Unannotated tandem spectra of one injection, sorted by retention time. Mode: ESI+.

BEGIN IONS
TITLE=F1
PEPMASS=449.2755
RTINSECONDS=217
86.0955 9
110.0715 15
120.0790 23
157.1355 9
173.1288 8
185.1312 9
194.1274 23
222.1221 19
271.0591 100
272.0631 14
END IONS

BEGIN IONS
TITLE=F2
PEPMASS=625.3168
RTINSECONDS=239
477.9894 4
540.0055 11
558.0179 4
622.0289 100
623.0314 25
END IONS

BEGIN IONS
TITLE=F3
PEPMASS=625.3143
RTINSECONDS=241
475.9944 3
477.9895 5
540.0060 13
558.0179 5
622.0291 100
623.0322 26
END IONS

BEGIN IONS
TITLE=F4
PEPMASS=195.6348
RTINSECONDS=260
107.0474 80
135.0427 100
136.0154 51
146.0022 78
150.0149 87
155.0064 65
168.0578 57
173.0184 93
179.0480 86
182.0218 57
END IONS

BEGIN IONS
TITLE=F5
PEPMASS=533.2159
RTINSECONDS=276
199.0202 8
357.2398 100
358.2427 23
359.2457 3
END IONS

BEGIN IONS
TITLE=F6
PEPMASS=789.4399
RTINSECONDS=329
313.0542 9
331.0645 44
332.0651 5
481.3815 6
610.2511 4
628.2535 5
786.2771 10
789.4432 100
END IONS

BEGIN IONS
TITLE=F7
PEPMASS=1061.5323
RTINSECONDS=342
127.0384 3
145.0499 3
301.0917 4
415.1218 2
423.3579 2
437.1862 3
459.1154 2
477.1220 27
478.1194 6
1061.5333 100
END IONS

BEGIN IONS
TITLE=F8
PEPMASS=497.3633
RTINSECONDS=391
86.0951 5
104.1062 24
124.9986 5
184.0725 100
185.0773 7
313.2726 4
478.3297 4
END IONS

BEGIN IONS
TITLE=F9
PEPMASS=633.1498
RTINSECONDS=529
184.8855 2
226.9507 3
264.2703 2
281.0520 2
301.0633 2
311.3016 2
355.0621 3
356.0717 3
357.0768 2
633.1500 100
END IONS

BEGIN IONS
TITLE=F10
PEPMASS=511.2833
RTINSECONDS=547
142.9374 100
184.8892 8
228.2330 7
252.8752 4
256.2639 25
257.2678 5
283.2681 18
284.2724 4
509.2454 5
END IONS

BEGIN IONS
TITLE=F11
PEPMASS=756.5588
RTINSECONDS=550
146.9815 1
184.0695 1
184.8862 1
226.9491 1
502.3335 1
570.5247 1
571.5302 1
620.2618 1
694.5179 1
756.5605 100
END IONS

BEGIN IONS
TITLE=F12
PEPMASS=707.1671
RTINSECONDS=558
128.9517 5
184.0702 13
184.8831 5
200.9515 13
226.9478 8
446.7215 4
538.5231 5
705.4991 5
707.1635 100
END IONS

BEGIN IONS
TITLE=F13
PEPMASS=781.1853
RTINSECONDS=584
184.8878 4
200.9518 5
216.9234 7
218.9154 2
226.9490 9
243.9404 2
252.8750 3
357.0648 4
779.4928 2
781.1880 100
END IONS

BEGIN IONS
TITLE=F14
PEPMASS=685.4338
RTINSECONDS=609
137.0586 8
158.9629 12
200.9515 7
216.9235 36
218.9219 9
226.9497 40
324.2025 5
342.7684 8
625.5219 5
685.4344 100
END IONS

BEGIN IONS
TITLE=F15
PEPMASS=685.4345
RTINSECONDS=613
158.9620 12
184.8884 7
200.9492 6
209.0798 5
216.9209 26
218.9169 9
226.9514 38
342.8716 5
683.4420 5
685.4352 100
END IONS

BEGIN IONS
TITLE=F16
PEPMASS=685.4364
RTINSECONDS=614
158.9634 14
200.9514 7
216.9224 26
218.9205 10
226.9491 36
342.8683 5
410.8516 5
618.5815 6
683.4315 8
685.4351 100
END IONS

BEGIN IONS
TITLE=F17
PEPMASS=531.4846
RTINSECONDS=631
90.9758 6
123.0405 2
135.0037 2
158.9624 14
190.9247 2
200.9521 6
209.0756 1
226.9492 7
529.3975 3
531.4853 100
END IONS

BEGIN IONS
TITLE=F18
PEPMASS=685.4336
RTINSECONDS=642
90.9772 5
158.9611 7
216.9229 14
218.9184 7
226.9517 15
352.8955 3
627.5727 3
683.3690 2
683.4246 3
685.4347 100
END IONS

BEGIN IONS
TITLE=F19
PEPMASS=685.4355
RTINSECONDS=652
685.4353 100
END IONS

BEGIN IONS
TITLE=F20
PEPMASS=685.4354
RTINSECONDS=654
685.4354 100
END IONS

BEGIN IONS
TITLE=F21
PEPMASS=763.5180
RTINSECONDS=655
101.0701 100
102.0739 5
216.9221 12
226.9508 21
352.8974 7
362.9262 4
END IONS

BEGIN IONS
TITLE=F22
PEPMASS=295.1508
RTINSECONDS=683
90.9758 100
123.0394 5
158.9632 17
179.0660 7
195.0964 11
226.9533 6
237.1092 16
END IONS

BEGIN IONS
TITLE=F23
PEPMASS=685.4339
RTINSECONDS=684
123.0393 1
158.9618 3
216.9232 6
226.9501 5
323.1405 1
559.5149 2
683.4391 1
683.5916 1
683.6333 2
685.4329 100
END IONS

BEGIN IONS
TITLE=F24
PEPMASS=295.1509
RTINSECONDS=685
90.9756 100
123.0414 6
158.9631 36
179.0664 17
221.1119 6
226.9476 7
235.1303 7
237.1107 29
295.1478 8
END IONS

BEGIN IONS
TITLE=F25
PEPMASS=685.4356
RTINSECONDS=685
90.9752 1
158.9631 3
216.9207 2
226.9492 6
284.9828 1
683.4414 3
683.5562 1
683.6318 5
685.4359 100
END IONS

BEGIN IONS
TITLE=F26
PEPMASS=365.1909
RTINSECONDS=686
90.9758 100
123.0396 10
158.9628 84
195.0990 5
226.9505 31
235.1341 5
237.1053 9
307.1480 8
324.3217 5
363.1781 6
END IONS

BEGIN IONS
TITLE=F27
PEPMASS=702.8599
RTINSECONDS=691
90.9763 7
158.9637 29
226.9506 100
227.9526 4
294.9368 6
296.9913 3
362.9258 17
430.9143 5
END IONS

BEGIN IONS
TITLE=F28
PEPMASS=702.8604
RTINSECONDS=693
158.9629 19
226.9502 100
294.9362 4
362.9242 11
END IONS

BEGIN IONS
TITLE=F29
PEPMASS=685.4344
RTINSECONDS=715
158.9624 3
216.9214 6
226.9487 3
235.1286 2
237.1055 2
485.2433 1
683.4272 3
683.5811 2
683.6326 3
685.4347 100
END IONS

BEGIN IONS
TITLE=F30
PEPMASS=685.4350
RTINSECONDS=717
90.9752 3
158.9644 2
216.9228 3
226.9521 8
251.1253 2
253.1003 2
263.1259 2
683.4277 3
683.6296 2
685.4349 100
END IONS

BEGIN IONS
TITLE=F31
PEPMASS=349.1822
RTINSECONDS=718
123.0425 5
179.0645 4
213.0121 4
235.0910 13
237.1080 6
277.1373 5
293.1342 11
347.1650 8
347.2071 5
349.1828 100
END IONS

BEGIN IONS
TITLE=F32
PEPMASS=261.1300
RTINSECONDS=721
161.0944 5
189.0910 5
261.1299 100
END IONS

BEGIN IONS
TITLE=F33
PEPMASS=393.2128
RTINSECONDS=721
90.9768 13
158.9645 5
255.0567 7
261.1454 7
323.1449 4
333.1577 5
391.1573 6
391.1924 9
391.2383 6
393.2079 100
END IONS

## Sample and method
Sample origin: Mus musculus
MS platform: maXis
Study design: Fecal metabolomics of mice in a study of how CRTAM modulation affects the balance between gut microbiota and the mucosal immune system, at baseline and during enteric Salmonella infection. Fecal samples were collected from individual mice at several days around infection, alongside extraction blanks.
Method: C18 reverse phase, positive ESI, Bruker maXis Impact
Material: feces
Health: unhealthy (Salmonella infected)
Treatment: Salmonella infection
Sex: female
Time: day 15
Extract: 50% methanol
Study: SEED - Mouse Fecal Samples
MassIVE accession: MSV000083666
